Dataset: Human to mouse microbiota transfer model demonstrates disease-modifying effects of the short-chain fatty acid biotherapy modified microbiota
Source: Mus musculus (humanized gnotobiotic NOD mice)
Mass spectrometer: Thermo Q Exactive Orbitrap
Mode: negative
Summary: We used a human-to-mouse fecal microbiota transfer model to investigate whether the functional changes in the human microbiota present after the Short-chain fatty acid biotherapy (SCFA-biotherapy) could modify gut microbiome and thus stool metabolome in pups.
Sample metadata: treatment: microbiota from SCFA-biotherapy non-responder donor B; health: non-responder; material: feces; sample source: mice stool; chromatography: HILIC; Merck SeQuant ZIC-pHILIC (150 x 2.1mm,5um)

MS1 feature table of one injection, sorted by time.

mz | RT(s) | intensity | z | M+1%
112.0402 | 509 | 2.7e5 | - | -
94.0296 | 509 | 2.7e5 | - | -
216.0509 | 510 | 1.9e6 | - | -
393.1876 | 510 | 1.0e6 | - | -
220.0727 | 510 | 5.8e5 | - | -
278.1023 | 510 | 3.7e5 | - | -
303.1083 | 510 | 3.7e5 | - | -
335.0789 | 510 | 3.1e5 | - | -
739.4945 | 510 | 3.0e5 | - | -
267.1228 | 510 | 2.5e5 | - | -
290.0669 | 511 | 5.7e5 | - | -
291.1086 | 511 | 3.9e5 | - | -
289.1283 | 511 | 3.5e5 | - | -
228.0509 | 511 | 3.0e5 | - | -
116.0504 | 511 | 2.7e5 | - | -
212.0927 | 512 | 1.4e6 | - | -
190.0726 | 512 | 1.0e6 | - | -
383.1268 | 512 | 5.4e5 | - | -
210.0878 | 512 | 4.7e5 | - | -
285.0968 | 512 | 4.6e5 | - | -
116.0714 | 512 | 3.1e5 | - | -
232.0830 | 513 | 1.4e6 | - | -
356.0926 | 513 | 6.0e5 | - | -
111.0086 | 513 | 5.8e5 | - | -
298.1055 | 513 | 4.8e5 | - | -
225.1125 | 513 | 4.8e5 | - | -
330.6153 | 513 | 4.5e5 | - | -
293.0664 | 513 | 4.4e5 | - | -
321.0281 | 513 | 4.1e5 | - | -
279.0624 | 513 | 3.6e5 | - | -
426.1407 | 513 | 3.4e5 | - | -
184.0249 | 513 | 3.3e5 | - | -
164.0714 | 513 | 3.2e5 | - | -
248.0784 | 513 | 3.0e5 | - | -
248.1140 | 513 | 2.8e5 | - | -
282.0614 | 513 | 2.7e5 | - | -
135.0449 | 513 | 2.5e5 | - | -
249.0874 | 514 | 1.1e6 | - | -
155.0712 | 514 | 1.0e6 | - | -
309.1091 | 514 | 5.5e5 | - | -
345.1776 | 514 | 5.0e5 | - | -
210.0406 | 514 | 3.9e5 | - | -
413.1568 | 514 | 3.4e5 | - | -
344.1335 | 514 | 3.2e5 | - | -
275.1251 | 514 | 3.1e5 | - | -
293.1144 | 514 | 2.7e5 | - | -
222.0434 | 514 | 2.7e5 | - | -
206.9966 | 514 | 1.8e6 | - | -
385.1428 | 514 | 1.5e6 | - | -
306.1459 | 514 | 5.0e5 | - | -
243.0980 | 514 | 3.1e5 | - | -
279.0887 | 514 | 2.8e5 | - | -
156.0600 | 514 | 2.4e5 | - | -
317.1138 | 515 | 9.6e5 | - | -
217.0826 | 515 | 9.2e5 | - | -
285.0614 | 515 | 8.5e5 | - | -
178.0507 | 515 | 5.4e5 | - | -
287.1251 | 515 | 4.9e5 | - | -
333.1090 | 515 | 4.1e5 | - | -
282.1457 | 515 | 4.1e5 | - | -
258.0702 | 515 | 4.0e5 | - | -
173.0529 | 516 | 9.6e5 | - | -
221.0123 | 516 | 8.5e5 | - | -
262.1194 | 516 | 8.0e5 | - | -
111.0198 | 516 | 7.8e5 | - | -
219.0872 | 516 | 6.4e5 | - | -
172.0331 | 516 | 6.0e5 | - | -
183.0489 | 516 | 5.2e5 | - | -
410.1453 | 516 | 5.2e5 | - | -
132.0664 | 516 | 3.8e5 | - | -
262.0387 | 516 | 3.6e5 | - | -
239.0667 | 516 | 2.6e5 | - | -
379.1496 | 516 | 2.6e5 | - | -
261.0615 | 517 | 1.8e6 | - | -
244.1297 | 517 | 1.7e6 | - | -
163.0399 | 517 | 8.2e5 | - | -
333.0283 | 517 | 7.4e5 | - | -
381.1303 | 517 | 5.2e5 | - | -
221.0929 | 517 | 4.8e5 | - | -
204.0329 | 517 | 4.7e5 | - | -
432.1496 | 517 | 4.1e5 | - | -
116.0503 | 517 | 3.8e5 | - | -
350.0888 | 517 | 3.4e5 | - | -
125.0242 | 518 | 2.8e6 | - | -
306.1192 | 518 | 6.0e5 | - | -
379.1228 | 518 | 5.4e5 | - | -
179.0824 | 518 | 5.4e5 | - | -
219.0062 | 518 | 4.8e5 | - | -
382.1137 | 518 | 4.1e5 | - | -
439.1716 | 518 | 3.2e5 | - | -
203.1117 | 518 | 3.0e5 | - | -
142.0508 | 519 | 2.1e6 | - | -
299.1247 | 519 | 6.9e5 | - | -
253.0829 | 519 | 4.5e5 | - | -
156.0300 | 519 | 3.8e5 | - | -
161.0816 | 519 | 3.4e5 | - | -
248.1034 | 519 | 3.3e5 | - | -
103.0035 | 519 | 3.2e5 | - | -
137.0354 | 519 | 2.8e5 | - | -
200.0644 | 520 | 2.2e6 | 1 | 17
